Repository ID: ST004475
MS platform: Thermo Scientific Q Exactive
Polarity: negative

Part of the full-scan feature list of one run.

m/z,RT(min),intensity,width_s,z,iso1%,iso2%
232.975,2.91,3.6e4,30,-,-,-
191.092,2.91,3.4e4,30,-,-,-
314.946,2.91,3.2e4,26,-,-,-
98.949,2.91,2.9e4,27,-,-,-
163.988,2.91,2.9e4,14,-,-,-
141.070,2.92,2.9e5,11,-,-,-
138.988,2.92,1.7e5,25,-,-,-
121.072,2.92,3.9e4,26,-,-,-
137.991,2.92,3.9e4,25,-,-,-
137.072,2.93,2.9e4,31,-,-,-
305.023,2.94,6.7e4,22,-,-,-
219.077,2.94,4.8e4,14,-,-,-
182.922,2.94,4.4e4,8,-,-,-
86.025,2.94,3.4e4,54,-,-,-
243.103,2.95,3.8e4,11,-,-,-
89.051,2.95,2.8e4,13,-,-,-
88.040,2.96,1.2e5,19,-,-,-
177.077,2.96,8.3e4,25,-,-,-
133.051,2.96,5.4e4,26,-,-,-
249.049,2.96,4.2e4,7,-,-,-
328.078,2.96,4.1e4,8,-,-,-
222.030,2.96,3.8e4,14,-,-,-
76.012,2.96,2.8e4,42,-,-,-
246.075,2.97,3.3e5,7,1,12,-
140.963,2.97,2.9e5,5,-,-,-
254.080,2.97,2.5e5,6,-,-,-
134.866,2.97,2.5e5,18,-,-,-
146.082,2.97,1.5e5,8,-,-,-
162.056,2.97,1.1e5,9,-,-,-
158.939,2.97,8.8e4,28,-,-,-
300.106,2.97,8.3e4,9,-,-,-
116.051,2.97,8.3e4,7,-,-,-
253.031,2.97,7.1e4,25,-,-,-
165.069,2.97,3.8e4,7,-,-,-
322.077,2.97,3.8e4,11,-,-,-
216.088,2.97,3.5e4,14,-,-,-
124.984,2.97,3.3e4,25,-,-,-
163.076,2.97,3.3e4,98,-,-,-
437.214,2.97,3.1e4,4,-,-,-
156.067,2.97,2.9e4,39,-,-,-
244.100,2.98,1.7e5,8,-,-,-
144.045,2.98,8.9e4,17,-,-,-
285.086,2.98,7.8e4,7,-,-,-
153.017,2.98,3.3e4,38,-,-,-
157.077,2.98,3.2e4,12,-,-,-
118.066,2.98,3.1e4,8,-,-,-
219.101,2.98,2.8e4,7,-,-,-
161.036,2.98,2.8e4,13,-,-,-
127.997,2.99,5.8e4,29,-,-,-
165.056,2.99,4.6e4,84,-,-,-
158.061,2.99,4.2e4,5,-,-,-
175.025,3.00,9.5e4,10,-,-,-
141.071,3.01,2.7e5,8,-,-,-
127.897,3.01,2.3e5,37,-,-,-
143.991,3.01,1.3e5,20,-,-,-
164.005,3.01,6.8e4,5,-,-,-
218.001,3.01,5.4e4,5,-,-,-
236.971,3.01,4.0e4,31,-,-,-
166.014,3.01,2.9e4,35,-,-,-
140.964,3.02,2.7e5,5,-,-,-
263.012,3.02,3.4e4,22,-,-,-
234.976,3.03,9.4e4,34,-,-,-
270.942,3.03,3.4e4,11,-,-,-
125.036,3.03,3.4e4,60,-,-,-
165.067,3.03,2.8e4,37,-,-,-
151.026,3.04,2.3e5,9,-,-,-
204.971,3.04,8.5e4,16,-,-,-
328.984,3.04,3.5e4,19,-,-,-
246.981,3.05,1.1e5,19,-,-,-
286.974,3.05,4.3e4,17,-,-,-
214.022,3.05,3.1e4,4,-,-,-
181.009,3.06,6.8e4,25,-,-,-
295.050,3.06,3.8e4,11,-,-,-
101.981,3.06,3.0e4,18,-,-,-
140.963,3.07,2.4e5,6,-,-,-
341.076,3.07,3.9e4,14,-,-,-
401.098,3.07,3.0e4,10,-,-,-
182.922,3.08,3.8e4,10,-,-,-
74.024,3.09,1.1e5,44,-,-,-
123.989,3.09,3.2e4,13,-,-,-
103.957,3.10,3.6e4,20,-,-,-
229.144,3.11,2.9e4,29,-,-,-
79.957,3.12,2.0e5,4,-,-,-
143.916,3.12,8.7e4,30,-,-,-
181.966,3.12,4.4e4,6,-,-,-
288.013,3.12,2.9e4,5,-,-,-
84.022,3.13,4.1e4,74,-,-,-
128.045,3.13,3.0e4,111,-,-,-
269.964,3.13,3.0e4,5,-,-,-
255.197,3.13,2.9e4,26,-,-,-
116.035,3.14,2.0e5,18,-,-,-
180.981,3.14,3.7e4,15,-,-,-
236.005,3.15,5.0e4,38,-,-,-
322.069,3.16,1.0e5,10,-,-,-
123.964,3.16,9.3e4,4,-,-,-
182.922,3.16,4.1e4,5,-,-,-
121.072,3.16,4.0e4,61,-,-,-
157.025,3.16,3.1e4,9,-,-,-
114.936,3.17,1.1e5,20,-,-,-
131.084,3.17,8.0e4,6,-,-,-
